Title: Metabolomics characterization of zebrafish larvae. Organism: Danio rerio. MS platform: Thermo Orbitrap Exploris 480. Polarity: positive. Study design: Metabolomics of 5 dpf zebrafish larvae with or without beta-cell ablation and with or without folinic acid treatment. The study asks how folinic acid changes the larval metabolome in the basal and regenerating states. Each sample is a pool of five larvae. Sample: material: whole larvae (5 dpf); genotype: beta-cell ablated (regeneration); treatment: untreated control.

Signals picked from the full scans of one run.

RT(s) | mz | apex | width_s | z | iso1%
443 | 639.072 | 5.0e5 | 5 | - | -
443 | 725.218 | 3.7e5 | 4 | - | -
443 | 246.054 | 1.9e5 | 5 | - | -
443 | 373.171 | 1.7e5 | 7 | - | -
443 | 537.168 | 1.7e5 | 4 | - | -
443 | 238.038 | 1.5e5 | 6 | - | -
443 | 239.117 | 1.2e5 | 6 | - | -
443 | 513.179 | 7.3e5 | 5 | - | -
443 | 76.038 | 6.5e5 | 5 | - | -
443 | 135.088 | 5.2e5 | 5 | - | -
443 | 325.129 | 3.3e5 | 5 | - | -
443 | 105.038 | 3.2e5 | 5 | - | -
443 | 818.328 | 3.2e5 | 3 | - | -
443 | 135.085 | 2.6e5 | 5 | - | -
443 | 198.097 | 2.4e5 | 7 | - | -
443 | 625.219 | 2.0e5 | 4 | - | -
443 | 76.037 | 2.0e5 | 7 | - | -
443 | 455.225 | 1.5e5 | 7 | - | -
443 | 75.787 | 1.5e5 | 4 | - | -
443 | 531.203 | 1.1e5 | 3 | - | -
443 | 294.155 | 8.9e4 | 14 | - | -
444 | 705.260 | 6.8e5 | 3 | - | -
444 | 182.109 | 6.5e5 | 4 | - | -
444 | 342.105 | 6.1e5 | 5 | - | -
444 | 605.286 | 5.2e5 | 3 | - | -
444 | 731.179 | 4.0e5 | 3 | - | -
444 | 105.035 | 3.8e5 | 5 | - | -
444 | 300.136 | 3.5e5 | 5 | - | -
444 | 415.030 | 2.2e5 | 6 | - | -
444 | 704.257 | 2.0e5 | 3 | - | -
444 | 267.125 | 1.9e5 | 4 | - | -
444 | 360.140 | 1.7e5 | 3 | - | -
444 | 769.317 | 1.7e5 | 3 | - | -
444 | 199.117 | 1.6e5 | 3 | - | -
444 | 412.113 | 1.5e5 | 4 | - | -
444 | 804.325 | 1.0e5 | 3 | - | -
444 | 160.042 | 8.7e4 | 6 | - | -
444 | 204.118 | 8.3e4 | 5 | - | -
445 | 285.136 | 2.2e5 | 5 | - | -
445 | 376.172 | 1.5e5 | 6 | - | -
445 | 562.200 | 1.2e5 | 3 | - | -
445 | 207.097 | 1.2e5 | 3 | - | -
445 | 681.278 | 1.1e5 | 3 | - | -
445 | 417.161 | 2.7e5 | 4 | - | -
445 | 369.100 | 2.0e5 | 5 | - | -
445 | 377.130 | 1.6e5 | 3 | - | -
445 | 320.145 | 1.5e5 | 3 | - | -
445 | 491.198 | 1.5e5 | 3 | - | -
445 | 477.183 | 1.3e5 | 3 | - | -
445 | 598.068 | 1.1e5 | 3 | - | -
445 | 564.215 | 1.1e5 | 3 | - | -
446 | 416.034 | 7.8e5 | 7 | - | -
446 | 416.047 | 7.0e5 | 4 | - | -
446 | 139.055 | 5.8e5 | 5 | - | -
446 | 379.084 | 5.6e5 | 3 | - | -
446 | 433.060 | 5.5e5 | 4 | - | -
446 | 88.039 | 5.1e5 | 4 | - | -
446 | 398.203 | 5.0e5 | 4 | - | -
446 | 771.130 | 4.9e5 | 4 | - | -
446 | 260.133 | 4.8e5 | 4 | - | -
446 | 244.137 | 4.4e5 | 5 | - | -
446 | 268.069 | 4.1e5 | 3 | - | -
446 | 324.059 | 4.1e5 | 4 | - | -
446 | 144.066 | 3.7e5 | 4 | - | -
446 | 353.106 | 3.6e5 | 4 | - | -
446 | 495.024 | 3.1e5 | 4 | - | -
446 | 247.057 | 3.1e5 | 4 | - | -
446 | 350.120 | 3.0e5 | 3 | - | -
446 | 249.072 | 2.9e5 | 3 | - | -
446 | 258.153 | 2.9e5 | 3 | - | -
446 | 474.104 | 2.9e5 | 3 | - | -
446 | 811.146 | 2.8e5 | 3 | - | -
446 | 228.115 | 2.8e5 | 6 | - | -
446 | 88.076 | 2.8e5 | 38 | - | -
446 | 744.084 | 2.7e5 | 4 | - | -
446 | 227.103 | 2.7e5 | 3 | - | -
446 | 171.096 | 2.6e5 | 3 | - | -
446 | 109.028 | 2.6e5 | 3 | - | -
446 | 346.160 | 2.4e5 | 4 | - | -
446 | 406.160 | 2.3e5 | 7 | 1 | 43
446 | 153.085 | 2.2e5 | 3 | - | -
446 | 187.071 | 2.1e5 | 3 | - | -
446 | 245.077 | 2.0e5 | 3 | - | -
446 | 201.087 | 1.9e5 | 4 | - | -
446 | 422.037 | 1.8e5 | 9 | - | -
446 | 348.083 | 1.8e5 | 3 | - | -
446 | 545.149 | 1.7e5 | 3 | - | -
446 | 318.096 | 1.7e5 | 3 | - | -
446 | 719.038 | 1.7e5 | 3 | - | -
446 | 310.114 | 1.6e5 | 5 | - | -
446 | 770.127 | 1.6e5 | 3 | - | -
446 | 522.073 | 1.6e5 | 3 | - | -
446 | 116.034 | 1.5e5 | 3 | - | -
446 | 352.103 | 1.5e5 | 4 | - | -
446 | 288.140 | 1.5e5 | 3 | - | -
446 | 340.081 | 1.4e5 | 3 | - | -
446 | 174.112 | 1.4e5 | 4 | - | -
446 | 306.130 | 1.4e5 | 3 | - | -
446 | 363.114 | 1.4e5 | 3 | - | -
446 | 286.099 | 1.4e5 | 3 | - | -
446 | 252.109 | 1.4e5 | 12 | - | -
446 | 363.199 | 1.4e5 | 3 | - | -
446 | 755.338 | 1.2e5 | 3 | - | -
446 | 280.964 | 1.2e5 | 4 | - | -
446 | 486.126 | 1.2e5 | 3 | - | -
446 | 344.146 | 1.2e5 | 4 | - | -
446 | 177.033 | 1.1e5 | 3 | - | -
446 | 345.106 | 1.1e5 | 3 | - | -
446 | 317.166 | 1.1e5 | 5 | - | -
446 | 146.092 | 1.1e5 | 3 | - | -
446 | 191.100 | 1.1e5 | 3 | - | -
446 | 124.039 | 9.8e4 | 4 | - | -
446 | 183.084 | 8.7e4 | 5 | - | -
446 | 361.171 | 8.6e4 | 3 | - | -
447 | 320.157 | 7.5e5 | 3 | - | -
447 | 384.129 | 7.0e5 | 6 | 1 | 23
447 | 248.088 | 6.3e5 | 4 | - | -
447 | 219.005 | 5.8e5 | 3 | - | -
447 | 249.047 | 5.4e5 | 5 | - | -
447 | 357.934 | 5.4e5 | 3 | - | -
447 | 444.032 | 4.9e5 | 5 | - | -
447 | 414.885 | 4.7e5 | 3 | - | -
447 | 144.982 | 4.6e5 | 6 | - | -
447 | 214.099 | 4.4e5 | 7 | - | -
447 | 184.044 | 4.4e5 | 3 | - | -
447 | 247.094 | 4.4e5 | 6 | - | -
447 | 237.016 | 4.3e5 | 3 | - | -
447 | 275.160 | 4.3e5 | 5 | - | -
447 | 273.037 | 3.9e5 | 3 | - | -
447 | 279.065 | 3.5e5 | 4 | - | -
447 | 336.127 | 3.3e5 | 3 | - | -
447 | 143.081 | 3.2e5 | 4 | - | -
447 | 191.093 | 3.1e5 | 4 | - | -
447 | 512.051 | 2.9e5 | 4 | - | -
447 | 689.157 | 2.8e5 | 3 | - | -
447 | 186.016 | 2.7e5 | 4 | - | -
447 | 507.027 | 2.6e5 | 4 | - | -
447 | 329.014 | 2.6e5 | 3 | - | -
447 | 146.980 | 2.5e5 | 11 | - | -
447 | 425.177 | 2.5e5 | 5 | - | -
447 | 306.076 | 2.4e5 | 3 | - | -
447 | 335.076 | 2.4e5 | 3 | - | -
447 | 360.207 | 2.3e5 | 4 | - | -
447 | 217.118 | 2.0e5 | 5 | - | -
447 | 248.124 | 1.8e5 | 3 | - | -
447 | 73.791 | 1.7e5 | 4 | - | -
447 | 288.154 | 1.6e5 | 3 | - | -
447 | 303.048 | 1.6e5 | 2 | - | -
447 | 516.095 | 1.6e5 | 3 | - | -
447 | 364.065 | 1.6e5 | 3 | - | -
447 | 720.317 | 1.6e5 | 3 | - | -
447 | 319.154 | 1.5e5 | 3 | - | -
447 | 347.024 | 1.4e5 | 2 | - | -
447 | 405.198 | 1.4e5 | 3 | - | -
447 | 258.109 | 1.4e5 | 3 | - | -
447 | 459.050 | 1.4e5 | 5 | - | -
447 | 338.076 | 1.4e5 | 3 | - | -
447 | 75.074 | 1.2e5 | 3 | - | -
447 | 254.131 | 1.2e5 | 3 | - | -
447 | 292.114 | 1.2e5 | 5 | - | -
447 | 404.025 | 1.2e5 | 3 | - | -
447 | 346.586 | 1.2e5 | 3 | - | -
447 | 415.044 | 1.1e5 | 5 | - | -
447 | 194.102 | 1.0e5 | 4 | - | -
447 | 362.171 | 8.9e4 | 5 | - | -
447 | 374.096 | 8.5e4 | 5 | - | -
447 | 627.950 | 7.7e5 | 5 | 1 | 26
447 | 262.104 | 6.4e5 | 5 | - | -
447 | 725.926 | 4.9e5 | 3 | 1 | 23
447 | 131.069 | 4.6e5 | 7 | - | -
447 | 161.038 | 4.4e5 | 4 | - | -
447 | 231.098 | 4.1e5 | 5 | - | -
447 | 222.001 | 3.5e5 | 6 | - | -
447 | 300.984 | 3.4e5 | 5 | - | -
447 | 98.984 | 3.1e5 | 5 | - | -
447 | 241.118 | 2.8e5 | 3 | - | -
447 | 123.055 | 2.6e5 | 8 | - | -
447 | 274.125 | 2.3e5 | 4 | - | -
447 | 146.064 | 2.3e5 | 6 | - | -
447 | 268.104 | 2.2e5 | 14 | - | -
447 | 221.077 | 2.0e5 | 5 | - | -
447 | 126.022 | 2.0e5 | 5 | - | -
447 | 378.151 | 1.7e5 | 5 | - | -
447 | 259.957 | 1.7e5 | 5 | - | -
447 | 277.968 | 1.5e5 | 4 | - | -
447 | 244.093 | 1.5e5 | 3 | - | -
447 | 314.171 | 1.3e5 | 4 | - | -
447 | 234.108 | 1.3e5 | 3 | - | -
447 | 129.066 | 1.1e5 | 4 | - | -
447 | 221.017 | 1.1e5 | 6 | - | -
447 | 160.060 | 1.1e5 | 3 | - | -
447 | 160.097 | 1.0e5 | 9 | - | -
447 | 201.123 | 9.9e4 | 3 | - | -
447 | 84.081 | 9.9e4 | 19 | - | -
447 | 298.140 | 7.9e4 | 3 | - | -
448 | 221.037 | 5.8e5 | 5 | - | -
448 | 287.064 | 5.2e5 | 5 | - | -
448 | 203.007 | 4.8e5 | 6 | - | -
448 | 189.123 | 4.6e5 | 4 | - | -
448 | 316.150 | 4.4e5 | 4 | - | -
